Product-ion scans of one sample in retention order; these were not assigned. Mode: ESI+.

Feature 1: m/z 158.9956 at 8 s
No.  peak_mz  RelativeIntensity
1  98.971  100
2  56.964  14
3  71.950  11
4  54.984  9
5  100.103  7
6  116.978  6
7  72.042  6

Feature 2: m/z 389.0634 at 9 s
No.  peak_mz  RelativeIntensity
1  195.035  100
2  116.968  31
3  371.054  27
4  134.978  6
5  371.074  4

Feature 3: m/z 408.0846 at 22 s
No.  peak_mz  RelativeIntensity
1  286.009  100
2  304.019  41
3  258.017  28
4  362.025  14
5  332.050  5
6  149.016  3
7  230.022  3

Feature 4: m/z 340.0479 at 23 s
No.  peak_mz  RelativeIntensity
1  176.067  100
2  112.899  56
3  286.776  30
4  258.070  21
5  196.869  6
6  114.894  5
7  82.947  4

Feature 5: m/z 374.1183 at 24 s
No.  peak_mz  RelativeIntensity
1  203.050  100
2  214.835  72
3  212.838  63
4  374.113  62
5  151.086  33
6  96.922  21
7  210.050  19
8  176.068  19
9  265.836  17
10  114.893  16
11  112.896  15
12  140.909  12
13  205.059  10
14  139.912  8
15  82.943  6
16  320.841  6
17  318.971  6
18  267.839  6

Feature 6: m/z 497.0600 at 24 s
No.  peak_mz  RelativeIntensity
1  316.919  100
2  136.941  90
3  218.941  54
4  234.920  33
5  380.889  30
6  316.776  22
7  260.930  21
8  114.894  21
9  222.987  18
10  300.957  18
11  198.862  17
12  278.890  15
13  112.896  11
14  96.923  10
15  420.666  8
16  98.920  8
17  272.825  7
18  80.950  6

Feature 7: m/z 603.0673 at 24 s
No.  peak_mz  RelativeIntensity
1  422.854  100
2  520.828  100
3  112.897  96
4  460.848  84
5  114.891  67
6  274.811  64
7  438.803  61
8  98.918  56
9  504.867  44
10  482.871  43
11  462.837  42
12  462.865  42
13  186.994  37
14  306.748  34
15  294.877  33
16  286.795  33
17  276.898  32
18  260.920  31

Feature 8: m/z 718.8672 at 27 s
No.  peak_mz  RelativeIntensity
1  718.863  100
2  292.878  77
3  456.889  52
4  554.859  33
5  538.895  31
6  480.938  26
7  276.902  23
8  538.871  22
9  218.950  22
10  300.947  21
11  136.940  21
12  472.851  18
13  112.896  18
14  398.934  15
15  620.907  13
16  374.881  12
17  562.927  12
18  523.053  11

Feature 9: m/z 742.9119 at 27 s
No.  peak_mz  RelativeIntensity
1  742.910  100
2  562.932  62
3  300.947  53
4  480.929  46
5  316.923  45
6  464.950  42
7  578.903  36
8  218.945  28
9  382.951  20
10  284.977  17
11  644.935  17
12  398.928  15
13  136.939  13
14  546.961  11
15  234.921  9
16  292.871  7
17  496.906  7
18  578.952  7

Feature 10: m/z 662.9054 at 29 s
No.  peak_mz  RelativeIntensity
1  662.905  100
2  482.915  42
3  302.948  32
4  318.921  30
5  580.917  28
6  218.943  27
7  602.859  23
8  564.942  23
9  300.948  21
10  564.895  21
11  562.925  17
12  324.906  13
13  464.946  13
14  234.920  13
15  504.903  13
16  400.921  12
17  220.942  10
18  160.902  10

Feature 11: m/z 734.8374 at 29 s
No.  peak_mz  RelativeIntensity
1  734.844  100
2  554.880  69
3  472.848  68
4  316.918  62
5  292.881  60
6  456.883  25
7  218.944  23
8  300.942  13
9  636.896  10
10  570.819  9

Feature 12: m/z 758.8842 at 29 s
No.  peak_mz  RelativeIntensity
1  578.907  100
2  480.925  83
3  316.923  70
4  300.946  46
5  398.920  42
6  660.917  41
7  218.944  34
8  594.884  32
9  660.891  29
10  496.899  28
11  562.955  24
12  562.928  19
13  136.943  18
14  562.910  16
15  234.913  12
16  340.879  10
17  414.899  8
18  660.851  7

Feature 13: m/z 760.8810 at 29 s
No.  peak_mz  RelativeIntensity
1  760.886  100
2  482.933  37
3  480.925  33
4  302.934  32
5  218.946  29
6  700.842  27
7  300.950  26
8  700.872  22
9  136.941  21
10  236.924  18
11  498.886  17
12  316.928  17
13  578.912  16
14  520.868  15
15  662.919  13
16  580.885  12
17  564.917  12
18  316.914  12

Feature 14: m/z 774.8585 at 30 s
No.  peak_mz  RelativeIntensity
1  774.864  100
2  316.921  99
3  496.908  70
4  676.884  42
5  578.902  42
6  594.883  41
7  398.926  30
8  300.942  27
9  218.946  22
10  512.883  21
11  332.897  20
12  414.892  18
13  136.938  17
14  234.915  15
15  676.903  14
16  414.907  8
17  578.933  8
18  480.925  6

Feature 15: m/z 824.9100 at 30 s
No.  peak_mz  RelativeIntensity
1  824.922  100
2  644.948  28
3  300.954  24
4  382.949  23
5  562.951  19
6  644.921  16
7  284.974  16
8  316.913  14
9  218.947  14
10  480.924  14
11  480.944  12
12  546.787  11
13  292.879  11
14  464.964  10
15  316.927  8
16  660.927  8
17  578.919  8
18  562.927  7

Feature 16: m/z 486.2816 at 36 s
No.  peak_mz  RelativeIntensity
1  486.285  100
2  100.113  16
3  469.344  9
4  89.064  3
5  133.084  2
6  145.122  1
7  115.113  1
8  55.060  1

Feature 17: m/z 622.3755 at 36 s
No.  peak_mz  RelativeIntensity
1  622.380  100
2  219.174  60
3  387.184  29
4  453.185  18
5  404.200  11
6  208.171  10
7  437.198  9
8  119.085  7
9  438.200  7
10  229.091  7
11  378.171  6
12  207.158  6
13  207.088  5
14  573.407  5
15  206.082  5
16  207.074  5
17  432.242  5
18  415.205  4

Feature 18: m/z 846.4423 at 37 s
No.  peak_mz  RelativeIntensity
1  415.213  100
2  432.240  45
3  846.445  18
4  119.086  10
5  281.140  5
6  135.082  2

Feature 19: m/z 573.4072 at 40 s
No.  peak_mz  RelativeIntensity
1  513.182  100
2  573.411  59
3  453.153  18
4  439.197  8
5  259.071  6
6  379.100  4
7  233.048  4
8  372.228  4
9  471.150  4
10  437.200  4
11  514.173  3
12  467.190  3
13  564.894  2
14  133.081  2

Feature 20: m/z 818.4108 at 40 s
No.  peak_mz  RelativeIntensity
1  415.210  100
2  432.239  49
3  387.181  21
4  404.208  14
5  818.413  13
6  119.085  12
7  281.140  5
8  135.082  2

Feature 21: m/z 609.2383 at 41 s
No.  peak_mz  RelativeIntensity
1  195.036  100
2  609.240  46
3  116.968  9

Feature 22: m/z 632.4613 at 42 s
No.  peak_mz  RelativeIntensity
1  438.199  100
2  632.453  86
3  437.201  25
4  503.315  5
5  159.140  3
6  432.254  3
7  615.411  3
8  218.184  3
9  272.203  2
10  161.118  2

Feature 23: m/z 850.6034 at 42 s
No.  peak_mz  RelativeIntensity
1  850.606  100
2  416.215  26
3  417.220  23
4  418.217  20
5  433.240  15
6  434.245  14
7  415.212  11
8  419.223  10
9  435.242  8
10  432.239  7
11  436.247  5
12  119.085  5
13  437.192  4
14  120.088  4
15  435.269  2
16  203.169  2
17  145.122  2
18  297.126  1

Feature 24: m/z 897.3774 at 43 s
No.  peak_mz  RelativeIntensity
1  453.170  100
2  483.168  67
3  897.390  22
4  483.255  8
5  481.158  5
6  416.229  3

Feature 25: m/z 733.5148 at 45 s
No.  peak_mz  RelativeIntensity
1  453.167  100
2  733.515  40
3  437.191  25
4  455.168  11
5  416.215  10
6  613.153  8
7  415.215  8
8  535.165  6
9  439.199  6
10  454.165  6
11  438.197  6
12  673.308  4
13  433.245  4
14  159.141  3
15  319.160  3
16  432.232  3
17  319.237  3
18  319.131  3

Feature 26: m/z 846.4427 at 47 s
No.  peak_mz  RelativeIntensity
1  415.213  100
2  432.239  38
3  846.445  13
4  119.086  9
5  281.139  5
6  135.081  2

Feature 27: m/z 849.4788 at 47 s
No.  peak_mz  RelativeIntensity
1  416.215  100
2  417.218  98
3  415.210  57
4  433.241  44
5  418.222  43
6  434.245  39
7  435.249  26
8  432.236  25
9  119.087  20
10  437.198  14
11  435.172  10
12  120.089  10
13  135.082  6
14  283.148  6
15  281.139  6
16  453.169  5
17  282.143  4
18  136.086  3

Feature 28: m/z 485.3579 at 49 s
No.  peak_mz  RelativeIntensity
1  485.360  100
2  476.843  47
3  468.364  15
4  89.064  10
5  414.340  10
6  133.093  9
7  191.133  9
8  291.268  8
9  59.053  5
10  305.238  5
11  159.131  5
12  159.144  4
13  432.350  4
14  285.718  3
15  432.336  2
16  103.076  2
17  145.123  1

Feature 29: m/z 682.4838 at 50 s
No.  peak_mz  RelativeIntensity
1  682.483  100
2  415.207  37
3  454.167  6
4  119.085  4
5  437.190  3
6  281.142  3
7  602.416  3
8  133.084  2
9  438.180  2
10  432.248  2
11  438.221  2
12  251.184  2
13  159.143  1
14  437.202  1
15  235.162  1
16  196.042  1

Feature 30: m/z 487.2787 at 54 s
No.  peak_mz  RelativeIntensity
1  487.281  100
2  59.062  18
3  385.220  3

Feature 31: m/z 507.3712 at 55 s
No.  peak_mz  RelativeIntensity
1  507.365  100
2  195.034  13
3  451.161  10
4  433.158  6
5  339.251  6
6  335.255  4
7  472.347  3
8  116.969  3
9  59.051  2
10  447.153  2
11  89.059  1

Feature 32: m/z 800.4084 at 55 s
No.  peak_mz  RelativeIntensity
1  415.214  100
2  369.182  55
3  432.239  33
4  386.211  27
5  800.398  15
6  313.119  14
7  119.086  11
8  281.137  7
9  135.080  3
10  147.100  3
11  145.125  3
12  177.111  3
13  791.541  3
14  399.199  2
15  272.198  2

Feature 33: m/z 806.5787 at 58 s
No.  peak_mz  RelativeIntensity
1  806.577  100
2  438.195  15
3  437.195  12
4  392.192  4
5  803.977  3
6  789.561  3
7  408.182  2
8  405.161  2
9  391.157  2
10  798.045  1
11  391.200  1
12  385.201  1
13  537.384  1
14  408.295  1
15  145.124  1
16  173.095  1
17  453.171  1
18  422.198  1

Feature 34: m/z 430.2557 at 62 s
No.  peak_mz  RelativeIntensity
1  133.064  100
2  251.127  95
3  430.259  69
4  413.195  24
5  279.124  16
6  385.200  15
7  395.188  4
8  119.088  4
9  135.080  4
10  107.090  3
11  129.055  3
12  115.078  3
13  105.071  3
14  413.343  3
15  371.198  2
16  133.031  2
17  151.074  2
18  281.241  2

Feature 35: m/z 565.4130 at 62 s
No.  peak_mz  RelativeIntensity
1  565.414  100
2  556.898  25
3  509.216  15
4  505.149  8
5  59.064  8
6  505.324  6
7  131.105  6
8  268.270  4
9  523.332  4
10  393.084  4
11  195.035  4
12  449.143  3
13  506.242  3
14  497.367  3
15  133.081  3
16  443.333  3
17  159.140  2
18  87.081  2

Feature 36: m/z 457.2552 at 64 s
No.  peak_mz  RelativeIntensity
1  457.255  100
2  59.062  23
3  337.205  12
4  161.132  12
5  355.211  6
6  119.086  4
7  133.097  3
8  256.965  2
9  440.257  2
10  232.988  1
11  156.134  1
12  232.981  1
13  439.340  1
14  415.124  1
15  357.226  1
16  151.112  1
17  311.009  1
18  397.218  1

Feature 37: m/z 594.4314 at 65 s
No.  peak_mz  RelativeIntensity
1  594.435  100
2  585.921  16
3  195.036  7
4  577.271  5
5  577.294  4
6  467.167  3
7  203.165  3
8  159.138  3
9  191.124  3
10  89.059  2
11  145.120  2
12  177.133  2
13  285.719  2
14  281.158  2
15  577.412  2
16  559.251  2
17  147.101  2
18  59.051  1

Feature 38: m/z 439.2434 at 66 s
No.  peak_mz  RelativeIntensity
1  119.086  100
2  439.238  43
3  261.110  38
4  403.318  35
5  133.062  22
6  157.099  21
7  318.985  18
8  195.037  17
9  214.954  15
10  123.119  14
11  297.179  9
12  261.096  8
13  257.006  4
14  240.151  4

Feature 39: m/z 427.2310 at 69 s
No.  peak_mz  RelativeIntensity
1  427.230  100
2  59.062  54

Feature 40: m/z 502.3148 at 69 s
No.  peak_mz  RelativeIntensity
1  502.318  100
2  119.087  68
3  467.376  52
4  261.111  50
5  457.254  33
6  263.134  27
7  397.206  24
8  205.146  15
9  161.131  15
10  439.247  15
11  415.224  15
12  263.231  12
13  439.322  10
14  109.099  10
15  137.148  8
16  439.344  5
17  88.076  4
18  323.174  4

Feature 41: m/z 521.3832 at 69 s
No.  peak_mz  RelativeIntensity
1  521.388  100
2  504.238  80
3  512.875  38
4  59.065  7
5  147.099  6
6  101.093  2

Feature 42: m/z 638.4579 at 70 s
No.  peak_mz  RelativeIntensity
1  638.464  100
2  629.938  35
3  621.443  6
4  191.126  5
5  133.086  4
6  147.097  2
7  159.141  2

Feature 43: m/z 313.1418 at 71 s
No.  peak_mz  RelativeIntensity
1  149.024  100
2  313.138  62
3  91.055  55
4  215.136  10
5  205.078  10
6  205.087  10

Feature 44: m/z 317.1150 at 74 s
No.  peak_mz  RelativeIntensity
1  317.111  100
2  256.967  33
3  300.258  32
4  256.958  18
5  282.255  15
6  136.923  8
7  274.970  6
8  214.951  3

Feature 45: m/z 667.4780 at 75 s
No.  peak_mz  RelativeIntensity
1  667.481  100
2  570.448  28
3  133.088  2

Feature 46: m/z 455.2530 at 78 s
No.  peak_mz  RelativeIntensity
1  59.063  100
2  455.253  96
3  446.821  12
4  319.261  2

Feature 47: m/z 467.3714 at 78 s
No.  peak_mz  RelativeIntensity
1  389.339  100
2  432.308  56
3  432.341  42
4  431.346  42
5  81.068  12
6  59.063  10
7  195.024  9

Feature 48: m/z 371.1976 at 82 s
No.  peak_mz  RelativeIntensity
1  371.199  100
2  159.020  18
3  215.084  10
4  268.258  3
5  147.115  2
6  71.052  2
7  83.052  2
8  195.035  2
9  95.049  2
10  101.061  1
11  116.967  1
12  211.052  1
13  59.061  1
14  355.074  1
15  59.069  1
16  147.080  1

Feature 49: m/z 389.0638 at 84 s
No.  peak_mz  RelativeIntensity
1  195.035  100
2  116.968  26
3  371.053  18
4  389.065  9
5  134.980  6
6  207.042  3
7  152.991  2

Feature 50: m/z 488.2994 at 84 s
No.  peak_mz  RelativeIntensity
1  249.111  100
2  488.298  97
3  133.065  75
4  309.166  31
5  471.271  28
6  425.235  25
7  135.084  18
8  231.103  17
9  415.206  13
10  141.091  11
11  177.125  10
12  119.089  10
13  291.175  8
14  417.378  6
15  337.184  6
16  281.132  5
17  408.378  5
18  69.036  4

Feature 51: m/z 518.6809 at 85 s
No.  peak_mz  RelativeIntensity
1  184.076  100
2  483.309  86
3  104.108  44
4  500.408  44
5  415.200  30
6  191.124  20
7  161.132  19
8  124.999  16
9  459.236  10
10  415.216  10

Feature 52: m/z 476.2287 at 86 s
No.  peak_mz  RelativeIntensity
1  431.170  100
2  476.234  35
3  435.109  29
4  419.079  19
5  223.053  5
6  195.032  4
7  215.135  3

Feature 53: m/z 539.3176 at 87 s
No.  peak_mz  RelativeIntensity
1  539.311  100
2  502.319  31
3  521.421  18
4  504.395  18
5  443.202  11
6  184.070  10
7  521.400  9
8  520.356  9
9  494.311  9
10  104.104  4
11  104.116  3

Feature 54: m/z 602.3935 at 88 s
No.  peak_mz  RelativeIntensity
1  544.336  100
2  184.073  14
3  602.392  14
4  104.107  9
5  542.338  7
6  526.333  6
7  486.278  2

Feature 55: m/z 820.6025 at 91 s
No.  peak_mz  RelativeIntensity
1  820.594  100
2  542.320  15
3  635.382  11
4  133.086  2
5  803.565  2
6  483.247  1
7  177.112  1
8  518.318  1
9  803.305  1
10  89.061  1
11  591.363  1

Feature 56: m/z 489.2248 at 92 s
No.  peak_mz  RelativeIntensity
1  489.227  100
2  59.063  46
3  195.037  8
4  119.082  4
5  250.116  4
6  293.210  3
7  249.115  3
8  105.070  2
9  301.221  2
10  133.086  2
11  303.221  1
12  233.118  1
13  472.281  1

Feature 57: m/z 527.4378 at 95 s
No.  peak_mz  RelativeIntensity
1  527.438  100
2  59.063  26
3  313.273  4
4  328.205  3
5  104.106  3
6  467.220  3
7  195.040  3
8  510.424  2
9  104.113  2
10  327.193  2
11  178.116  2
12  133.086  2
13  219.160  2
14  468.267  2
15  427.201  1
16  502.319  1
17  195.029  1
18  525.637  1

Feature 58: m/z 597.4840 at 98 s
No.  peak_mz  RelativeIntensity
1  597.486  100
2  580.156  40
3  535.280  27
4  59.063  20
5  535.298  16
6  479.271  15
7  524.095  13
8  517.346  12
9  501.285  11
10  498.341  10
11  561.472  7
12  494.099  7
13  184.069  6
14  402.192  5
15  361.176  5
16  219.170  5
17  579.337  5
18  562.454  4

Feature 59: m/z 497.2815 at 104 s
No.  peak_mz  RelativeIntensity
1  184.073  100
2  479.332  44
3  185.076  28
4  104.108  24
5  124.999  7
6  314.275  6
7  105.111  6
8  86.097  5
9  495.751  4
10  313.274  2
11  478.326  2
12  420.258  2

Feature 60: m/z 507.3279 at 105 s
No.  peak_mz  RelativeIntensity
1  496.337  100
2  507.324  67
3  459.248  44
4  184.069  10
5  478.318  10
6  104.107  9
7  478.343  8
8  313.268  3

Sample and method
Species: Homo sapiens
Material: serum
Clinical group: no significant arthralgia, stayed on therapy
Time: 3 months
Method: positive mode
Treatment: aromatase inhibitor therapy
Title: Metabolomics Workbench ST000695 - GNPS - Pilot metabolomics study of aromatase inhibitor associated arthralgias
